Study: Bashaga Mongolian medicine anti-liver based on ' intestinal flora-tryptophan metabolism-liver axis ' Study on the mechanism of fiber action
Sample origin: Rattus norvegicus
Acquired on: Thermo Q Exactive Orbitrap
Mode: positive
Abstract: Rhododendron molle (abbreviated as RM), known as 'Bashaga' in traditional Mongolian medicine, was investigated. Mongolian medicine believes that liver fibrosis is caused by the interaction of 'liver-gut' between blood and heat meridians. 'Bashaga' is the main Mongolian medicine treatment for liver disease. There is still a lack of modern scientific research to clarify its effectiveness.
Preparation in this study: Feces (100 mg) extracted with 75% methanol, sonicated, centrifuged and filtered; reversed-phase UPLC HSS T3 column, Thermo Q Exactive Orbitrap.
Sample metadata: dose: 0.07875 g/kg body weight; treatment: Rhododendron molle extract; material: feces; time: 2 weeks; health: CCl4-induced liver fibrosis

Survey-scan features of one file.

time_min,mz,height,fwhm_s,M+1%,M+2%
3.78,168.1021,1.3e6,8,-,-
3.78,371.2412,1.2e6,13,-,-
3.78,313.2374,1.1e6,13,-,-
3.78,331.2479,9.9e5,11,-,-
3.78,385.2202,9.8e5,21,-,-
3.78,383.2047,9.6e5,15,-,-
3.78,253.1436,9.1e5,23,-,-
3.78,416.3373,9.1e5,8,-,-
3.78,334.1650,7.9e5,8,-,-
3.78,317.2112,7.6e5,38,-,-
3.78,432.2961,7.0e5,8,-,-
3.78,427.2310,7.0e5,21,-,-
3.78,335.1856,6.8e5,13,-,-
3.78,463.3048,6.8e5,49,-,-
3.78,195.0655,6.5e5,28,-,-
3.78,325.2010,6.4e5,45,-,-
3.78,349.2587,6.3e5,15,-,-
3.78,435.2865,5.8e5,25,-,-
3.78,277.1436,5.6e5,32,-,-
3.78,137.0963,5.6e5,47,-,-
3.78,339.1919,5.3e5,8,-,-
3.78,295.1532,4.5e5,30,-,-
3.78,530.3150,4.4e5,8,-,-
3.78,133.0650,4.1e5,28,-,-
3.78,415.1372,3.8e5,11,-,-
3.78,329.2113,3.6e5,47,-,-
3.78,415.2668,3.4e5,8,-,-
3.78,347.1855,3.3e5,30,-,-
3.78,381.2273,3.0e5,25,-,-
3.78,425.2687,2.9e5,21,-,-
3.78,381.1901,2.9e5,19,-,-
3.81,309.2062,2.4e6,19,22,-
3.81,179.0705,2.2e6,11,-,-
3.81,422.2755,2.1e6,11,-,-
3.81,291.1956,1.9e6,34,19,-
3.81,205.5495,1.3e6,8,-,-
3.81,445.2950,1.1e6,66,-,-
3.81,177.0548,1.1e6,13,-,-
3.81,323.1968,1.1e6,8,-,-
3.81,197.0811,1.0e6,9,-,-
3.81,137.0599,9.4e5,30,-,-
3.81,413.2516,9.2e5,19,-,-
3.81,351.2165,9.2e5,56,-,-
3.81,239.1643,9.0e5,23,-,-
3.81,353.0999,8.5e5,8,-,-
3.81,123.0444,8.4e5,17,-,-
3.81,273.1675,8.3e5,8,-,-
3.81,281.1749,7.3e5,34,-,-
3.81,151.0756,7.0e5,15,-,-
3.81,425.2151,6.7e5,23,-,-
3.81,297.1691,6.5e5,32,-,-
3.81,207.0653,5.7e5,41,-,-
3.81,289.1800,5.4e5,34,-,-
3.81,336.2532,5.3e5,8,-,-
3.81,355.2480,5.1e5,34,-,-
3.81,299.2009,5.0e5,30,-,-
3.81,189.0912,4.8e5,47,-,-
3.81,407.2051,4.3e5,26,-,-
3.81,339.1793,4.1e5,34,-,-
3.81,205.1226,3.4e5,49,-,-
3.81,337.1631,3.3e5,21,-,-
3.81,161.0599,2.8e5,43,-,-
3.81,299.1849,2.5e5,13,-,-
3.85,341.1023,1.3e6,19,-,-
3.85,207.1018,1.1e6,11,-,-
3.85,453.2983,8.3e5,21,-,-
3.85,251.1279,7.8e5,17,-,-
3.85,263.1643,5.2e5,40,-,-
3.85,436.2688,4.5e5,11,-,-
3.85,233.1174,4.3e5,19,-,-
3.85,247.1331,4.2e5,40,-,-
3.85,273.2213,4.0e5,13,-,-
3.85,153.0912,3.7e5,55,-,-
3.85,123.0808,3.2e5,43,-,-
3.85,459.2845,2.9e5,11,-,-
3.85,155.1069,2.8e5,47,-,-
3.85,201.1276,2.6e5,34,-,-
3.85,433.2583,2.3e5,15,-,-
3.88,243.0879,2.2e6,6,-,-
3.88,474.2604,2.2e6,9,-,-
3.88,237.1851,1.9e6,11,-,-
3.88,373.1286,1.8e6,17,-,-
3.88,311.2218,1.7e6,17,23,-
3.88,471.3105,1.4e6,15,-,-
3.88,408.1655,1.1e6,15,-,-
3.88,472.2443,1.0e6,13,35,-
3.88,476.3002,9.6e5,11,-,-
3.88,337.2374,8.6e5,38,-,-
3.88,279.1592,8.6e5,90,-,-
3.88,247.1694,8.2e5,28,-,-
3.88,347.2430,8.0e5,13,-,-
3.88,265.1799,7.7e5,30,-,-
3.88,391.1390,7.7e5,17,-,-
3.88,413.1211,6.5e5,13,-,-
3.88,329.2324,6.4e5,17,-,-
3.88,304.1911,6.3e5,9,-,-
3.88,125.0964,6.1e5,15,-,-
3.88,440.3209,5.7e5,19,-,-
3.88,443.2793,5.6e5,64,-,-
3.88,395.3268,5.4e5,9,-,-
3.88,341.1951,4.7e5,25,-,-
3.88,315.1956,4.5e5,51,-,-
3.88,581.3665,4.0e5,24,-,-
3.88,147.0806,3.8e5,49,-,-
3.88,350.2416,3.5e5,38,-,-
3.88,455.2796,3.5e5,32,-,-
3.88,276.2041,3.3e5,15,-,-
3.88,114.0737,3.3e5,24,-,-
3.88,419.2421,3.3e5,75,-,-
3.88,451.2826,3.1e5,22,-,-
3.88,311.1846,2.9e5,36,-,-
3.88,143.1069,2.8e5,19,-,-
3.88,479.2993,2.7e5,26,-,-
3.92,321.1810,2.1e6,9,-,-
3.92,441.2020,2.0e6,9,-,-
3.92,299.1279,1.8e6,11,-,-
3.92,299.0917,1.6e6,9,-,-
3.92,494.3107,1.5e6,11,-,-
3.92,461.3005,1.3e6,15,-,-
3.92,197.1175,1.1e6,9,-,-
3.92,319.2270,7.8e5,28,-,-
3.92,321.2424,7.1e5,54,-,-
3.92,463.1844,7.1e5,9,-,-
3.92,905.3931,5.7e5,15,-,-
3.92,229.1437,5.5e5,21,-,-
3.92,465.3212,5.3e5,53,-,-
3.92,301.2163,5.1e5,64,-,-
3.92,323.1849,4.7e5,38,-,-
3.92,283.1905,4.5e5,32,-,-
3.92,163.0755,4.2e5,47,-,-
3.92,153.0548,3.6e5,32,-,-
3.92,435.2366,3.3e5,45,-,-
3.92,107.0496,2.9e5,23,-,-
3.92,375.2530,2.4e5,24,-,-
3.92,177.1640,2.0e5,17,-,-
3.92,301.1800,2.0e5,19,-,-
3.96,421.3064,1.6e6,13,28,-
3.96,517.3290,1.0e6,17,34,28
3.96,467.2760,9.0e5,15,-,-
3.96,219.1382,8.2e5,36,-,-
3.96,419.2912,8.0e5,15,-,-
3.96,565.3712,7.2e5,28,-,-
3.96,251.2006,6.9e5,11,-,-
3.96,269.2113,6.3e5,9,-,-
3.96,359.2695,5.6e5,11,-,-
3.96,421.1497,5.1e5,11,-,-
3.96,473.2897,4.2e5,62,-,-
3.96,263.1281,4.0e5,11,-,-
3.96,401.2323,3.1e5,51,-,-
3.96,464.3102,2.9e5,11,-,-
3.96,577.3343,2.8e5,13,-,-
3.99,367.2098,2.2e6,21,-,-
3.99,602.2232,1.7e6,11,34,-
3.99,567.1865,1.2e6,15,-,-
3.99,411.2357,1.1e6,28,-,-
3.99,327.2167,1.0e6,26,-,-
3.99,480.3175,9.4e5,9,-,-
3.99,563.3554,7.7e5,45,-,-
3.99,421.2584,7.2e5,26,-,-
3.99,385.2373,7.2e5,49,-,-
3.99,449.3265,6.8e5,30,-,-
3.99,193.0862,6.8e5,40,-,-
3.99,505.3152,6.3e5,67,-,-
3.99,323.2581,6.1e5,23,-,-
3.99,607.1790,5.7e5,11,-,-
3.99,477.3208,5.4e5,30,-,-
3.99,239.0551,4.9e5,13,-,-
3.99,303.2321,4.9e5,45,-,-
3.99,399.2723,4.8e5,30,-,-
3.99,225.0759,4.7e5,30,-,-
3.99,409.2201,4.4e5,56,-,-
3.99,579.3505,4.3e5,28,-,-
3.99,186.2218,4.0e5,11,-,-
3.99,305.2475,3.9e5,28,-,-
3.99,435.3253,3.8e5,13,-,-
3.99,433.2203,3.7e5,30,-,-
3.99,357.1343,3.6e5,28,-,-
3.99,379.2120,3.4e5,13,-,-
3.99,305.1752,3.2e5,32,-,-
3.99,277.1799,3.0e5,34,-,-
3.99,430.2256,3.0e5,15,-,-
3.99,353.1952,2.9e5,30,-,-
3.99,337.2009,2.9e5,17,-,-
3.99,643.3332,2.5e5,30,-,-
3.99,428.2876,2.4e5,34,-,-
4.03,635.3073,2.1e6,13,35,-
4.03,315.1227,2.0e6,9,-,-
4.03,267.1381,1.8e6,9,-,-
4.03,432.2416,1.7e6,17,-,-
4.03,457.3315,1.6e6,13,33,-
4.03,403.3535,1.2e6,11,-,-
4.03,327.1592,1.1e6,9,-,-
4.03,318.3003,1.1e6,9,-,-
4.03,335.2217,1.0e6,45,-,-
4.03,657.2890,6.9e5,9,-,-
4.03,221.1174,5.9e5,11,-,-
4.03,202.2166,5.6e5,9,-,-
4.03,321.1692,4.8e5,36,-,-
4.03,391.2099,4.7e5,28,-,-
4.03,275.1643,4.4e5,19,-,-
